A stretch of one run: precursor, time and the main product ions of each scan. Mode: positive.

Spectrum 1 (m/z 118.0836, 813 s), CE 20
M/Z: 118.0858
I: 100

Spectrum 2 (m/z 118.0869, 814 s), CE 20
M/Z: 118.0870
I: 100

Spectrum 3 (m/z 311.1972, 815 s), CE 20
M/Z: 311.2011
I: 100

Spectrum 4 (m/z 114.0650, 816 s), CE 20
M/Z: 114.0664
I: 100

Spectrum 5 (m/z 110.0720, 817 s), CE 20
M/Z: 82.0520
I: 100

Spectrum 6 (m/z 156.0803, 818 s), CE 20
M/Z: 68.0499 81.0447 82.0525 83.0603 93.0445 95.0609 98.9754 110.0717 111.0558 111.0751 156.0772
I: 4 4 8 23 13 8 5 100 3 6 11

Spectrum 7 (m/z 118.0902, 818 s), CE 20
M/Z: 72.0810 118.0864
I: 21 100

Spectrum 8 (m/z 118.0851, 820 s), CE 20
M/Z: 118.0864
I: 100

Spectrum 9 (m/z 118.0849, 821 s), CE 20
M/Z: 118.0866
I: 100

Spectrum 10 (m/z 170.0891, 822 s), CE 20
M/Z: 95.0603 96.0683 97.0754 109.0763 124.0876 126.1021 170.0928
I: 37 100 25 39 46 23 49

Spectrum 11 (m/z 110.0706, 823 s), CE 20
M/Z: 82.0520
I: 100

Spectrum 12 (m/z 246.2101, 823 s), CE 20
M/Z: 70.0649 246.2064
I: 20 100

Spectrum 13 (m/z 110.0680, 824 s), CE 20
M/Z: 82.0527
I: 100

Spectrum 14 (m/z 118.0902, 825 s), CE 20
M/Z: 118.0870
I: 100

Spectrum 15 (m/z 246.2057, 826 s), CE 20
M/Z: 228.1963 246.2057
I: 26 100

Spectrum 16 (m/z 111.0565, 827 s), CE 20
M/Z: 82.0520
I: 100

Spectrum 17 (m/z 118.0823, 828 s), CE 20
M/Z: 118.0867
I: 100

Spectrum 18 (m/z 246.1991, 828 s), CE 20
M/Z: 228.1938
I: 100

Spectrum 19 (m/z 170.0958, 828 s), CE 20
M/Z: 83.0610 95.0600 96.0679 97.0751 109.0765 124.0874 170.0932
I: 19 20 100 22 43 62 50

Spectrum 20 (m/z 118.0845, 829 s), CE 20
M/Z: 118.0864
I: 100

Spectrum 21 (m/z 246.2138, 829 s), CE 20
M/Z: 246.2051
I: 100

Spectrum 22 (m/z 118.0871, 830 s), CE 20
M/Z: 118.0868
I: 100

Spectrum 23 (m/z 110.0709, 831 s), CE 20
M/Z: 82.0522 110.0706
I: 100 80

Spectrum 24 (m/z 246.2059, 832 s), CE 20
M/Z: 88.0759 246.2051
I: 25 100

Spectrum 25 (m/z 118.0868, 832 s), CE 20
M/Z: 118.0868
I: 100

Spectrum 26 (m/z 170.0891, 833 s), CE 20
M/Z: 95.0604 96.0685 97.0753 109.0757 124.0877 170.0925
I: 23 100 15 36 38 44

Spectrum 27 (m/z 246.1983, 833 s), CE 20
M/Z: 88.0762
I: 100

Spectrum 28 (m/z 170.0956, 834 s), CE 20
M/Z: 95.0607 96.0681 97.0753 109.0767 124.0875 125.0710 170.0939
I: 56 100 29 41 81 26 69

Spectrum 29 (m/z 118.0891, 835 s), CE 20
M/Z: 118.0862
I: 100

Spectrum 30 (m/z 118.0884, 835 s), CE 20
M/Z: 118.0867
I: 100

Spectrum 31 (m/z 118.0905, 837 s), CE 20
M/Z: 118.0870
I: 100

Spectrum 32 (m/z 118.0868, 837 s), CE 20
M/Z: 118.0864
I: 100

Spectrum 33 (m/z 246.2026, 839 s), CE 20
M/Z: 81.0700 88.0750
I: 78 100

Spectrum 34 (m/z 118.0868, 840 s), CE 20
M/Z: 118.0870
I: 100

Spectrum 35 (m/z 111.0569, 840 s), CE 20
M/Z: 83.0600
I: 100

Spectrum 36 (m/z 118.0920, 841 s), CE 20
M/Z: 118.0863
I: 100

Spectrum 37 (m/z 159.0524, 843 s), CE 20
M/Z: 98.9753 111.0747 116.9870
I: 85 100 71

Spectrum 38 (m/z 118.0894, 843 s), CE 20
M/Z: 118.0870
I: 100

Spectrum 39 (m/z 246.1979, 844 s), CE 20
M/Z: 88.0758
I: 100

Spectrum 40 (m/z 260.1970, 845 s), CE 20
M/Z: 98.9750
I: 100

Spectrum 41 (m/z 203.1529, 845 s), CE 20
M/Z: 116.0715
I: 100

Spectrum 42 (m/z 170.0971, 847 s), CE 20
M/Z: 96.0683 124.0881
I: 100 57

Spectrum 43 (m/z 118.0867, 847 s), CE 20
M/Z: 118.0865
I: 100

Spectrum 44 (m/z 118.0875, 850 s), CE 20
M/Z: 118.0867
I: 100

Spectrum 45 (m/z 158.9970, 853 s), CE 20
M/Z: 98.9753 111.0745
I: 100 61

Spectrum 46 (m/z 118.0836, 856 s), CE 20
M/Z: 118.0869
I: 100

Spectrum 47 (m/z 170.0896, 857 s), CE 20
M/Z: 96.0679 109.0762 124.0866 170.0924
I: 100 45 45 35

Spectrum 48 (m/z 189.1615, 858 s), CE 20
M/Z: 84.0799
I: 100

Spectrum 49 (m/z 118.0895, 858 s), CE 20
M/Z: 118.0868
I: 100

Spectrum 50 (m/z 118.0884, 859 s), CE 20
M/Z: 118.0865
I: 100

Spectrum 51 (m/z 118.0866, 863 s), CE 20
M/Z: 118.0869
I: 100

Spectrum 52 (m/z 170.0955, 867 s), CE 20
M/Z: 96.0682 124.0877
I: 100 54

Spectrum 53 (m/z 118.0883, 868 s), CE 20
M/Z: 118.0861
I: 100

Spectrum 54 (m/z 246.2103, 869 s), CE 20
M/Z: 246.2063
I: 100

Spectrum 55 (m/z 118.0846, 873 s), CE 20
M/Z: 118.0873
I: 100

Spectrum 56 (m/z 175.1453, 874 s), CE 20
M/Z: 84.0807
I: 100

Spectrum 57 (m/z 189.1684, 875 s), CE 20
M/Z: 67.0537 84.0807 85.0843 130.0865 131.0887 144.1383
I: 4 100 6 37 3 3

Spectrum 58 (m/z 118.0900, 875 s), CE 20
M/Z: 118.0864
I: 100

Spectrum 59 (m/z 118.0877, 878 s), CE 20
M/Z: 118.0866
I: 100

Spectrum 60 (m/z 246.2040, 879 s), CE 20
M/Z: 88.0752 246.2067
I: 19 100

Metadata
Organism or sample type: Homo sapiens
MS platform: Bruker Impact II QqTOF
Run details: method: HILIC; SeQuant ZIC-pHILIC Column; Bruker Impact II QqTOF; clinical group: decompensated NAFLD-related cirrhosis; material: serum; chromatography: HILIC; SeQuant ZIC-pHILIC Column
Title: Cirrhosis-related metabolomics study
Accession: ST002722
